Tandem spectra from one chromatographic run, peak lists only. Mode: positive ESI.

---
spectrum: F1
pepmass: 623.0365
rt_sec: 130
mz_array: [331.9537,393.9709,415.9713,455.9853,475.9963,477.9903,540.0068,541.0073,558.0156,623.0317]
intensity_array: [112,170,143,143,169,272,1000,132,238,989]

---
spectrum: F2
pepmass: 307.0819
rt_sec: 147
mz_array: [97.0311,110.0366,120.0838,135.0267,136.0623,137.0630,152.0573,224.8721,265.9384,305.1566]
intensity_array: [151,74,80,123,722,66,1000,62,60,118]

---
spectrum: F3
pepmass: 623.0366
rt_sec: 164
mz_array: [331.9519,393.9707,415.9713,455.9871,475.9939,477.9903,540.0060,541.0098,558.0182,623.0308]
intensity_array: [67,188,104,125,170,314,798,94,209,1000]

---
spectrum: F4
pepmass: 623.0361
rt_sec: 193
mz_array: [393.9718,413.9750,415.9753,455.9861,475.9936,477.9897,540.0063,541.0078,558.0175,623.0318]
intensity_array: [195,95,89,110,182,280,827,102,220,1000]

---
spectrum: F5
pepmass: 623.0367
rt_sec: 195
mz_array: [393.9730,413.9789,415.9703,455.9876,475.9935,477.9896,540.0068,541.0114,558.0156,623.0320]
intensity_array: [214,90,100,133,175,302,890,85,340,1000]

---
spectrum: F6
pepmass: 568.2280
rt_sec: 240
mz_array: [393.2129,411.2228,412.2266,429.2303,430.2388,447.2402,509.1907,527.1990,528.2001,545.2076]
intensity_array: [315,751,473,1000,210,827,381,183,168,186]

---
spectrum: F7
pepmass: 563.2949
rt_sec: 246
mz_array: [343.1662,344.1689,438.2017,439.2080,561.2636]
intensity_array: [1000,176,112,81,78]

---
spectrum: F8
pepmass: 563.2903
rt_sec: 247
mz_array: [343.1661,344.1716,438.2047,439.2093,563.2888]
intensity_array: [1000,207,129,74,86]

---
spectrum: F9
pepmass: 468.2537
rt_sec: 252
mz_array: [271.1432,285.1594,286.1608,343.1618,344.1737,345.1755]
intensity_array: [97,266,64,152,1000,218]

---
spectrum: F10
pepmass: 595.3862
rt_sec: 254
mz_array: [86.0966,87.1004,169.1354,185.1285,197.1316,203.1391,268.1651,280.1666,281.1685,393.2512]
intensity_array: [423,91,320,133,328,150,102,1000,184,138]

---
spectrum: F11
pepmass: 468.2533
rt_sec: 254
mz_array: [120.0803,271.1397,285.1634,286.1629,338.8873,343.1734,344.1721,345.1752,346.1960,358.1043]
intensity_array: [53,83,218,76,46,98,1000,268,68,52]

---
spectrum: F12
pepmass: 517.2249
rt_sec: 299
mz_array: [142.9386,144.9369,147.1133,227.1855,316.1359,422.2689,475.2275,485.3679,503.3819,515.2023]
intensity_array: [1000,94,59,60,60,69,59,96,143,59]

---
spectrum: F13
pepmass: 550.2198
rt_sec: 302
mz_array: [411.2238,412.2236,429.2329,447.2412,448.2438,509.1888,510.1877,527.2004,528.2036,545.2055]
intensity_array: [471,219,329,962,314,372,241,1000,321,349]

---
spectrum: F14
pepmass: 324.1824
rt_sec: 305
mz_array: [72.0797,136.9213,154.9326,170.9369,172.9426,177.9480,190.9547,195.9598,208.9657,213.9728]
intensity_array: [181,1000,621,67,372,204,217,187,123,115]

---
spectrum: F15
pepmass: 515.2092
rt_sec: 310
mz_array: [142.9386,395.2568,396.2599,417.2413,435.2494]
intensity_array: [483,1000,297,80,66]

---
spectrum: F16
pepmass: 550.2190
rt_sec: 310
mz_array: [411.2214,429.2313,447.2407,448.2462,509.1876,510.1923,527.1965,528.2026,529.1988,545.2094]
intensity_array: [202,370,871,254,393,150,1000,367,93,328]

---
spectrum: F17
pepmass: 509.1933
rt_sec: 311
mz_array: [411.2209,412.2323,422.7432,429.2271,430.2286,447.2410,448.2497,462.1947,469.2133,509.1899]
intensity_array: [287,95,84,361,90,1000,368,110,104,856]

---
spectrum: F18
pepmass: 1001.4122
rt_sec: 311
mz_array: [395.2599,515.2027,527.2233,531.1628,629.1376,630.1331,631.1440,632.1461,635.1497,1001.4078]
intensity_array: [54,69,51,55,1000,478,110,58,136,465]

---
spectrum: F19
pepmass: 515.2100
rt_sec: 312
mz_array: [142.9384,395.2555,396.2617,435.2520]
intensity_array: [631,1000,183,67]

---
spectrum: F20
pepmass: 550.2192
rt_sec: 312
mz_array: [411.2211,429.2309,430.2343,447.2418,448.2448,509.1878,527.1981,528.2016,545.2085,546.2117]
intensity_array: [289,307,114,998,282,443,1000,283,368,127]

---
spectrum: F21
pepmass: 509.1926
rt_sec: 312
mz_array: [395.2339,411.2236,412.2208,413.2431,429.2314,430.2332,447.2404,448.2426,449.2533,509.1855]
intensity_array: [91,337,169,98,583,88,1000,275,80,254]

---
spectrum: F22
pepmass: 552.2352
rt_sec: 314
mz_array: [395.2263,413.2362,414.2425,431.2471,449.2580,493.1942,494.1959,511.2037,529.2124,530.2189]
intensity_array: [712,997,275,456,279,547,242,1000,789,247]

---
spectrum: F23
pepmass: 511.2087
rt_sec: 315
mz_array: [142.9373,395.2266,396.2321,413.2361,414.2403,431.2455,432.2504,449.2552,493.1900,511.2088]
intensity_array: [73,582,234,1000,222,392,145,323,177,191]

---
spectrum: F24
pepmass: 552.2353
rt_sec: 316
mz_array: [395.2263,396.2325,413.2367,431.2486,449.2577,493.1951,511.2045,512.2093,529.2124,530.2181]
intensity_array: [623,197,1000,382,246,581,717,222,522,212]

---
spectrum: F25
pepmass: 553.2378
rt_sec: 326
mz_array: [413.2359,431.2600,493.1916,511.2051,512.2068,529.2125,530.2176,531.2092,534.3223,547.2259]
intensity_array: [144,133,717,1000,318,987,329,144,194,175]

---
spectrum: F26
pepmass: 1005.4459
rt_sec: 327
mz_array: [262.8916,357.2801,358.2823,397.2715,631.1553,632.1540,633.1537,637.1696,1005.4424]
intensity_array: [40,96,57,100,1000,249,107,97,160]

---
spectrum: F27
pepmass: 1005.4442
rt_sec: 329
mz_array: [262.8901,357.2791,631.1531,632.1559,633.1466,649.1636,1005.4330]
intensity_array: [49,93,1000,333,114,67,197]

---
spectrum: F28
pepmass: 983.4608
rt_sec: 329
mz_array: [357.2761,358.2806,397.2760,511.2187,517.2232,529.2132,535.2273,885.4865,886.4863,887.4938]
intensity_array: [90,90,120,74,166,107,129,1000,499,218]

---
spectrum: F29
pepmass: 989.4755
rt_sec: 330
mz_array: [397.2700,398.2812,517.2206,518.2185,535.2313,886.5223,887.4798,891.5238,909.5143,910.5164]
intensity_array: [206,76,1000,317,96,92,81,103,364,177]

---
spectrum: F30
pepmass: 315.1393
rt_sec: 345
mz_array: [124.0754,138.0932,166.0853,180.1022,204.0324,218.9138,222.0443,224.0609,240.0564,258.0623]
intensity_array: [152,74,99,1000,170,69,364,87,141,112]

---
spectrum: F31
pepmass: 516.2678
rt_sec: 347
mz_array: [99.9867,128.1108,414.2255,429.2293,447.2454,448.2457,463.2982,465.2519,466.2505,483.3966]
intensity_array: [91,81,83,131,438,142,94,1000,180,89]

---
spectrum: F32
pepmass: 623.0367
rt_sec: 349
mz_array: [393.9727,413.9772,415.9719,455.9851,475.9904,477.9916,540.0065,541.0099,558.0178,623.0327]
intensity_array: [168,102,106,141,120,274,772,89,341,1000]

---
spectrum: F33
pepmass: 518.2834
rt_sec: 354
mz_array: [395.2264,413.2360,414.2437,431.2477,432.2501,449.2579,450.2601,467.2666,468.2736,495.2659]
intensity_array: [222,724,158,1000,359,819,238,562,151,133]

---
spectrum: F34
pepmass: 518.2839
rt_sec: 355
mz_array: [395.2259,396.2314,413.2344,414.2389,431.2456,432.2503,449.2578,450.2578,467.2666,495.2644]
intensity_array: [311,133,735,128,944,210,1000,243,698,170]

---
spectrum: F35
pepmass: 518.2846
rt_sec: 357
mz_array: [411.2187,429.2321,430.2386,431.2453,447.2419,448.2456,449.2568,465.2532,466.2553,467.2652]
intensity_array: [140,641,228,95,1000,203,93,917,212,121]

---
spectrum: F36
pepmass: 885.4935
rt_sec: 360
mz_array: [142.9391,501.2249,527.1998,528.2015,545.2095,546.2131,547.2045,563.2197,564.2227,885.4850]
intensity_array: [45,55,249,82,1000,229,52,245,48,102]

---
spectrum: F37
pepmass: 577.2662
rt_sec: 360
mz_array: [397.2433,415.2517,416.2545,433.2641,495.2090,496.2140,513.2196,514.2237,515.2180,531.2264]
intensity_array: [340,542,134,269,915,209,1000,287,115,109]

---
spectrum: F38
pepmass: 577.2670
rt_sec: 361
mz_array: [397.2407,398.2463,415.2516,416.2558,433.2639,495.2096,496.2122,513.2198,514.2230,531.2296]
intensity_array: [512,155,715,224,447,1000,322,939,343,111]

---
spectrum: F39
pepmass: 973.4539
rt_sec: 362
mz_array: [256.8707,262.8888,274.8820,292.8932,615.1584,616.1629,633.1690,634.1724,635.1686,973.4472]
intensity_array: [87,182,111,123,282,88,1000,298,154,65]

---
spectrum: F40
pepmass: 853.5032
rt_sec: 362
mz_array: [495.2099,496.2111,497.2081,513.2189,514.2250,515.2199]
intensity_array: [500,148,76,1000,292,139]

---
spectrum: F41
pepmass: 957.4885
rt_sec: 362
mz_array: [142.9389,501.2251,502.2321,503.2274,519.2380,617.1837,877.5278]
intensity_array: [1000,882,273,89,203,60,69]

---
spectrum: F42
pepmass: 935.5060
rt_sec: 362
mz_array: [381.2766,382.2800,399.2877,400.2886,739.5678]
intensity_array: [1000,280,369,107,45]

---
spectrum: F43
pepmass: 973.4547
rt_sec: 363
mz_array: [256.8725,262.8881,292.8911,615.1572,616.1596,617.1565,621.1719,633.1693,634.1710,635.1676]
intensity_array: [52,151,63,294,76,54,67,1000,262,129]

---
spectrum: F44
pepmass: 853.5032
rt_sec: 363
mz_array: [495.2116,496.2139,497.2028,498.2067,513.2199,514.2283,515.2210,531.2294,853.5012]
intensity_array: [431,162,63,46,1000,247,124,64,45]

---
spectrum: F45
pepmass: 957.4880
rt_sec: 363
mz_array: [142.9387,144.9357,381.2772,501.2276,502.2317,503.2275,513.2117,519.2349,521.2387,617.1912]
intensity_array: [1000,54,57,773,255,48,61,218,48,56]

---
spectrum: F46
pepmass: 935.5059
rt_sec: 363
mz_array: [381.2766,382.2799,383.2887,399.2885,400.2924]
intensity_array: [1000,247,51,356,63]

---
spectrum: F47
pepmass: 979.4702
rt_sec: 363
mz_array: [262.8886,264.8849,617.1500,621.1754,622.1764,623.1832,634.1732,635.1683,636.1830,979.4612]
intensity_array: [1000,68,53,280,53,57,73,178,67,191]

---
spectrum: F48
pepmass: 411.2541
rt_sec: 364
mz_array: [194.8843,411.2505]
intensity_array: [29,1000]

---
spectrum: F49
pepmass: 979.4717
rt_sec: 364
mz_array: [262.8877,263.8900,264.8853,525.1874,543.1956,621.1805,622.1772,634.1690,635.1660,979.4603]
intensity_array: [1000,97,133,108,151,269,89,103,202,177]

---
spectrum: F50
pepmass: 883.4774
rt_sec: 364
mz_array: [525.1819,526.1871,527.1977,543.1940,544.1973,545.1974]
intensity_array: [455,147,49,1000,317,121]

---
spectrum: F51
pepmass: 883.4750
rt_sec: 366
mz_array: [381.2752,411.2492,437.1949,525.1809,526.1832,527.1935,543.1955,544.1974,545.2000,546.2050]
intensity_array: [57,66,63,709,98,216,1000,245,182,63]

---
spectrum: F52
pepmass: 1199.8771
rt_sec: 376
mz_array: [415.2826,416.2862,433.2932,807.5750,808.5785,809.5822]
intensity_array: [592,159,90,1000,521,144]

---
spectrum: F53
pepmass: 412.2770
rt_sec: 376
mz_array: [107.0855,195.1398,215.1809,221.1543,247.1690,275.2008,357.2798,358.2819,395.2281]
intensity_array: [49,56,53,50,64,52,1000,209,106]

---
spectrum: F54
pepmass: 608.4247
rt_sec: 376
mz_array: [357.2795,358.2830,403.2700,412.2740,412.7761,421.2785,449.2578,608.4194]
intensity_array: [1000,262,54,99,50,58,85,144]

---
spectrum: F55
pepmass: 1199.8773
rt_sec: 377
mz_array: [415.2827,416.2861,433.2935,807.5754,808.5793,809.5823]
intensity_array: [638,162,98,1000,506,144]

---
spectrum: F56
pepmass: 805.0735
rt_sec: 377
mz_array: [415.2826,416.2863,433.2937,608.4204,608.9221,609.4236]
intensity_array: [1000,212,162,318,225,99]

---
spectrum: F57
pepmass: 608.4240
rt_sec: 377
mz_array: [339.2694,357.2797,358.2823,403.2683,412.2737,412.7758,421.2798,431.2464,449.2578,608.4221]
intensity_array: [62,1000,297,53,102,55,58,55,75,167]

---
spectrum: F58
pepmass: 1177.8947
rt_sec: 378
mz_array: [357.2794,358.2829,375.2903,376.2935,393.3002,767.5823,768.5880,785.5928,786.5965,787.6002]
intensity_array: [1000,261,475,123,78,113,58,871,451,126]

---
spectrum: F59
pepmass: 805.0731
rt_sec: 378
mz_array: [415.2824,416.2856,433.2925,608.4193,608.9213,609.4224]
intensity_array: [1000,206,154,303,220,95]

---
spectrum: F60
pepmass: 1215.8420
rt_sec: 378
mz_array: [823.5392,824.5442,825.5461,829.5551]
intensity_array: [1000,488,156,66]

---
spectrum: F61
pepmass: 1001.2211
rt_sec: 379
mz_array: [608.4192,608.9211,609.4219,609.9246,610.4280,804.5636,805.0690]
intensity_array: [1000,739,266,98,43,79,75]

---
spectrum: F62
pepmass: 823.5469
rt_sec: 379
mz_array: [357.2816,415.2869,431.2552,432.2624,588.3251,627.3942,627.8920,628.3940,628.9044,823.5397]
intensity_array: [49,57,66,39,17,141,128,48,25,1000]

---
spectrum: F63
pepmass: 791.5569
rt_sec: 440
mz_array: [359.2958,415.2534,416.2632,433.2617,434.2640,451.2748,452.2727,791.5482]
intensity_array: [44,309,60,339,136,1000,224,945]

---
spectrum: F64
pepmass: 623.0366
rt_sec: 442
mz_array: [393.9680,413.9828,415.9758,455.9905,475.9939,477.9900,540.0065,541.0118,558.0186,623.0318]
intensity_array: [147,93,119,160,114,343,754,94,210,1000]

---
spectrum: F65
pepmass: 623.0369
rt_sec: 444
mz_array: [331.9571,393.9751,413.9759,415.9698,455.9893,475.9926,477.9919,540.0062,558.0164,623.0306]
intensity_array: [109,191,71,138,116,156,272,1000,297,909]

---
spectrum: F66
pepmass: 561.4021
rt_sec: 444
mz_array: [386.6543,561.3989]
intensity_array: [54,1000]

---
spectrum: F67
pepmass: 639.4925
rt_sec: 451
mz_array: [321.2099,339.2211,340.2244,357.2312,358.2359,375.2423,376.2461,639.4871]
intensity_array: [128,674,131,1000,204,497,102,308]

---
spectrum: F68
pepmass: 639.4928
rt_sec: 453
mz_array: [321.2115,339.2211,340.2249,357.2317,358.2352,375.2416,376.2459,639.4887]
intensity_array: [108,707,144,1000,189,474,104,236]

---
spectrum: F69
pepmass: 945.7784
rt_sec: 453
mz_array: [345.2381,346.2415,639.4872,640.4904,641.4917,642.4959,643.4841]
intensity_array: [1000,193,53,177,185,59,69]

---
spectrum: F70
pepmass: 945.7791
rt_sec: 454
mz_array: [345.2379,346.2403,639.4868,640.4911,641.4927,642.4966,643.4814,645.5027]
intensity_array: [1000,195,52,185,251,64,71,50]

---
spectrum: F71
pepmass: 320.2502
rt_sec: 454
mz_array: [69.0712,81.0717,83.0857,85.1012,107.0890,135.1165,139.1094,177.1657,259.1289,273.1395]
intensity_array: [513,337,373,523,378,1000,565,451,347,492]

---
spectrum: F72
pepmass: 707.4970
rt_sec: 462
mz_array: [244.9354,412.8341,483.3267,590.9873,707.4902]
intensity_array: [49,61,56,49,1000]

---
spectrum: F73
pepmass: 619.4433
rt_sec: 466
mz_array: [321.2408,393.9680,413.9763,455.9914,475.9959,477.9913,540.0058,541.0043,558.0179,619.4406]
intensity_array: [82,87,111,121,101,231,756,77,186,1000]

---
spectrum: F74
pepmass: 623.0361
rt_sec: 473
mz_array: [289.9447,393.9712,413.9770,415.9741,455.9904,475.9920,477.9882,540.0066,558.0172,623.0323]
intensity_array: [69,168,81,106,177,166,322,886,266,1000]

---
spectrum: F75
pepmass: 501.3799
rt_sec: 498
mz_array: [200.9518,501.3768]
intensity_array: [30,1000]

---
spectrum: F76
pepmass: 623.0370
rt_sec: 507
mz_array: [331.9551,393.9743,413.9779,455.9844,475.9992,477.9884,540.0059,541.0147,558.0172,623.0300]
intensity_array: [89,228,91,132,170,329,793,87,210,1000]

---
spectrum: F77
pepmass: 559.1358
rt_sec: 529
mz_array: [223.0617,224.0616,239.1694,244.8466,283.0515,299.1368,300.0700,559.1312]
intensity_array: [20,17,14,15,16,15,24,1000]

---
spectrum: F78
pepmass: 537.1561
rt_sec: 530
mz_array: [73.0479,223.0645,225.0425,267.0005,281.0500,285.0121,299.0615,355.0688,356.0705,371.1003]
intensity_array: [151,301,273,255,127,592,259,1000,240,154]

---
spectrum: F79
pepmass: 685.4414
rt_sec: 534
mz_array: [123.0409,124.0892,184.8886,378.2430,492.1565,685.4387]
intensity_array: [60,51,69,54,48,1000]

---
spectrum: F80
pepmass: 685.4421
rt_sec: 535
mz_array: [158.9662,315.8649,359.0368,685.4354]
intensity_array: [55,54,52,1000]

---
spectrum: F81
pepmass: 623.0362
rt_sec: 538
mz_array: [393.9702,413.9741,415.9725,455.9901,475.9935,477.9902,540.0071,541.0084,558.0164,623.0317]
intensity_array: [201,121,165,141,254,350,870,115,319,1000]

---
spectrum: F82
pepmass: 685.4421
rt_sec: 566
mz_array: [184.8920,561.0056,685.4354]
intensity_array: [27,26,1000]

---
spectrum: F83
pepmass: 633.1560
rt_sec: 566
mz_array: [225.0645,301.0615,633.1484]
intensity_array: [60,45,1000]

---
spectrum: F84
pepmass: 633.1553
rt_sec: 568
mz_array: [80.9493,184.8888,223.0656,224.0682,355.0738,356.0657,357.0704,358.0667,497.1301,633.1514]
intensity_array: [15,15,27,17,27,17,19,18,17,1000]

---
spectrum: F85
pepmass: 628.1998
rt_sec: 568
mz_array: [223.0638,225.0433,285.0110,299.0617,300.0607,355.0687,356.0685,357.0708,359.0269,371.1008]
intensity_array: [640,316,181,372,158,1000,373,196,169,281]

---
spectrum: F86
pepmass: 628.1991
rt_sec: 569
mz_array: [167.0538,223.0642,225.0472,281.0508,285.0108,299.0609,355.0691,356.0649,359.0301,371.1022]
intensity_array: [147,598,157,169,300,295,1000,272,157,193]

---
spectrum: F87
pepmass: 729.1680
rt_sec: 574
mz_array: [384.7506,663.1402,685.4343,686.4471,687.4404,694.1465,708.1080]
intensity_array: [41,62,1000,399,163,52,40]

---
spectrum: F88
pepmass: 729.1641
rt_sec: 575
mz_array: [191.0285,284.8313,663.1248,685.4343,686.4370,687.4432,688.4616,693.1328]
intensity_array: [49,40,59,1000,480,195,44,49]

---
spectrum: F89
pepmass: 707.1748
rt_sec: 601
mz_array: [209.0801,300.8643,310.8369,342.0230,357.0685,397.0026,414.2998,551.3261,663.4540,707.1695]
intensity_array: [66,56,69,57,97,48,63,66,57,1000]

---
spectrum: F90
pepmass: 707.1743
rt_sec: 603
mz_array: [167.0579,223.0662,225.0673,356.0732,357.0665,360.0378,371.1038,373.1023,414.2955,707.1699]
intensity_array: [18,22,11,15,21,11,10,15,11,1000]

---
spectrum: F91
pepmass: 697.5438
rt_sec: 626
mz_array: [190.9061,191.9037,231.0557,284.8149,309.1725,323.2549,397.2701,414.3096,695.5153,697.5350]
intensity_array: [96,59,53,52,53,287,235,63,206,1000]

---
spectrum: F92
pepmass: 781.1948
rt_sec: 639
mz_array: [80.9484,124.0844,223.0650,355.0657,356.0748,360.0227,371.0988,374.1004,445.1255,781.1892]
intensity_array: [40,34,54,101,114,41,41,34,33,1000]

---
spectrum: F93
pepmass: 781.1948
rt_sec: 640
mz_array: [223.0653,355.0755,356.0704,357.0698,358.0688,359.0263,372.1008,373.0952,429.0928,781.1885]
intensity_array: [32,28,48,51,34,39,26,28,20,1000]

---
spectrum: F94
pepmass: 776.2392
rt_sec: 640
mz_array: [223.0657,299.0620,355.0694,356.0694,357.0673,359.0323,371.1009,372.1045,429.0907,430.0926]
intensity_array: [313,395,1000,408,238,342,445,234,402,195]

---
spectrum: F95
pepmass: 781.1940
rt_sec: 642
mz_array: [223.0639,300.0674,301.0564,355.0683,356.0726,357.0677,359.0282,372.1064,373.0989,781.1877]
intensity_array: [35,34,29,92,62,47,37,38,50,1000]

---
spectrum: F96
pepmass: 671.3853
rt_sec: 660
mz_array: [140.0731,216.9219,243.9557,256.8203,337.0226,464.7798,668.3804,669.3273,671.3860]
intensity_array: [77,136,58,73,53,91,75,55,1000]

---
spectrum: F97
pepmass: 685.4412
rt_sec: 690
mz_array: [64.9789,158.9646,197.0769,209.0847,216.9236,239.0891,243.9425,291.1604,367.1740,685.4366]
intensity_array: [71,135,47,56,200,46,108,47,56,1000]

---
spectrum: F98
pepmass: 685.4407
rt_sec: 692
mz_array: [64.9775,90.9761,123.0394,216.9214,226.9533,330.8459,391.2110,398.9786,412.8589,685.4331]
intensity_array: [86,113,67,150,150,82,68,60,58,1000]

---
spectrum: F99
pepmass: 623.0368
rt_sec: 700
mz_array: [90.9784,158.9632,216.9247,226.9526,475.9936,477.9920,478.9672,540.0070,558.0168,623.0309]
intensity_array: [179,164,203,454,249,204,122,780,168,1000]

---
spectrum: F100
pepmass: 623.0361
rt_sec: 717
mz_array: [90.9762,216.9245,218.9218,226.9530,455.9898,475.9905,477.9863,540.0052,558.0079,623.0306]
intensity_array: [430,211,208,372,313,208,315,1000,213,835]

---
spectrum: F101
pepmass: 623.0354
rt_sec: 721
mz_array: [90.9777,158.9653,216.9257,226.9520,413.9821,477.9907,540.0067,541.0049,558.0188,623.0302]
intensity_array: [309,229,426,228,186,312,786,182,144,1000]

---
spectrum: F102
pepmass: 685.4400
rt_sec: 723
mz_array: [90.9767,158.9632,196.8649,200.9547,205.0433,216.9230,218.9195,226.9516,243.9405,685.4337]
intensity_array: [165,84,59,70,65,262,79,201,61,1000]

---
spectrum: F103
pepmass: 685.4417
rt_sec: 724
mz_array: [90.9757,156.9895,158.9638,186.1313,216.9229,218.9187,226.9540,243.9433,352.8983,685.4361]
intensity_array: [66,79,57,55,261,64,258,58,56,1000]

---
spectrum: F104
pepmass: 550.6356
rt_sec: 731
mz_array: [90.9789,158.9663,174.9369,208.8908,226.9565,311.1316,547.3727]
intensity_array: [1000,360,434,493,320,310,320]

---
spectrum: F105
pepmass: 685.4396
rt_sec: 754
mz_array: [158.9619,206.8991,216.9230,218.9209,226.9517,274.8800,362.9360,382.9304,683.5423,685.4391]
intensity_array: [83,61,211,126,312,67,58,54,99,1000]

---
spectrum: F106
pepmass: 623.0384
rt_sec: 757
mz_array: [158.9687,216.9206,226.9534,393.9687,475.9905,477.9919,478.9929,540.0058,558.0216,623.0322]
intensity_array: [196,306,304,199,189,247,148,969,294,1000]

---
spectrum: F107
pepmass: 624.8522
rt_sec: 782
mz_array: [158.9639,200.9526,216.9226,226.9508,540.0050,558.0163,622.0265,623.0334]
intensity_array: [59,48,96,100,114,43,1000,208]

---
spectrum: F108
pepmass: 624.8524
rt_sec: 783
mz_array: [158.9639,200.9530,216.9214,226.9518,477.9875,540.0073,558.0203,622.0281,623.0319]
intensity_array: [73,47,114,176,67,78,45,1000,134]

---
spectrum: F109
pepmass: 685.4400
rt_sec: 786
mz_array: [80.9497,90.9771,158.9628,200.9505,216.9223,218.9187,226.9508,342.8701,352.8937,685.4349]
intensity_array: [56,98,156,83,264,65,373,40,45,1000]

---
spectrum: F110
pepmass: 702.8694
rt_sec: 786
mz_array: [90.9775,158.9633,216.9231,226.9528,294.9404,362.9276,430.9169]
intensity_array: [104,101,93,1000,55,190,162]

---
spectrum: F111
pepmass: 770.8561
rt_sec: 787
mz_array: [107.9662,158.9639,200.9577,216.9211,226.9525,227.9522,294.9422,336.9291,362.9258,430.9138]
intensity_array: [73,172,88,165,1000,72,103,66,409,348]

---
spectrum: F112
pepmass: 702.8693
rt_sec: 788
mz_array: [90.9775,158.9636,226.9511,294.9415,362.9246,430.9129]
intensity_array: [49,136,1000,78,190,112]

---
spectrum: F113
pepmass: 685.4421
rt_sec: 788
mz_array: [90.9769,158.9630,200.9508,216.9230,218.9158,226.9509,336.9203,352.8976,410.8554,685.4369]
intensity_array: [169,135,63,345,57,187,44,63,69,1000]

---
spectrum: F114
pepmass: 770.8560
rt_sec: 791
mz_array: [90.9769,158.9641,226.9520,294.9361,362.9267,363.9284,430.9154,498.9000]
intensity_array: [59,124,1000,108,488,56,237,63]

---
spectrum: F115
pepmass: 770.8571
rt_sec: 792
mz_array: [158.9647,226.9519,294.9384,362.9270,430.9129]
intensity_array: [103,1000,80,280,274]

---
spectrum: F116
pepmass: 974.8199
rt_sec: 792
mz_array: [90.9784,158.9646,226.9542,294.9416,362.9302,430.9145,498.9002,566.8941,634.8685,702.8517]
intensity_array: [137,110,445,133,365,1000,292,351,122,212]

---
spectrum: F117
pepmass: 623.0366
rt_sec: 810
mz_array: [393.9720,413.9774,415.9751,455.9845,475.9968,477.9893,540.0060,541.0060,558.0189,623.0318]
intensity_array: [178,101,154,112,168,244,888,114,185,1000]

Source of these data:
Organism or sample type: Homo sapiens
Instrument: maXis
Preparation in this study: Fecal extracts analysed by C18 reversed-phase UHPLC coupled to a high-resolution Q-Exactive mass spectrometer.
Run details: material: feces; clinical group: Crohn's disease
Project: IBD Severity Part 2 Human Samples
